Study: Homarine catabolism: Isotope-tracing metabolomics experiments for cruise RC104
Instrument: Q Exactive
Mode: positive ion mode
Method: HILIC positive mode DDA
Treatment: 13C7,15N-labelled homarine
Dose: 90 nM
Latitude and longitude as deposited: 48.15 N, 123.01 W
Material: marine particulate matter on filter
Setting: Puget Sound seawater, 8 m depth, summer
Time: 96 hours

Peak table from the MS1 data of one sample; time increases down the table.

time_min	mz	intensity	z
2.36	334.1853	2.1e4	-
2.36	314.1592	2.1e4	-
2.36	566.2799	2.1e4	-
2.36	184.0966	2.0e4	-
2.36	388.1960	1.9e4	-
2.36	339.1792	1.9e4	-
2.38	418.2428	6.6e4	1
2.38	318.1906	6.6e4	-
2.38	131.0854	6.4e4	-
2.38	346.1854	6.4e4	-
2.38	196.1541	6.1e4	-
2.38	363.1794	6.0e4	-
2.38	211.0962	6.0e4	-
2.38	193.0857	5.9e4	-
2.38	243.1336	5.9e4	-
2.38	432.2223	5.7e4	-
2.38	291.1949	5.6e4	-
2.38	416.2497	5.6e4	-
2.38	415.1567	5.6e4	-
2.38	444.2585	5.6e4	-
2.38	123.0804	5.3e4	-
2.38	135.0803	5.2e4	-
2.38	166.0861	5.0e4	-
2.38	119.0856	4.9e4	-
2.38	229.1067	4.7e4	-
2.38	299.1847	4.6e4	-
2.38	388.2687	4.6e4	-
2.38	290.1592	4.5e4	-
2.38	186.1122	4.4e4	-
2.38	300.1800	4.4e4	-
2.38	352.1862	4.4e4	-
2.38	460.2760	4.4e4	-
2.38	552.3008	4.3e4	-
2.38	109.0650	4.2e4	-
2.38	175.1115	4.2e4	-
2.38	147.0802	4.1e4	-
2.38	95.0495	4.0e4	-
2.38	195.1014	4.0e4	-
2.38	446.2603	4.0e4	-
2.38	372.2011	4.0e4	-
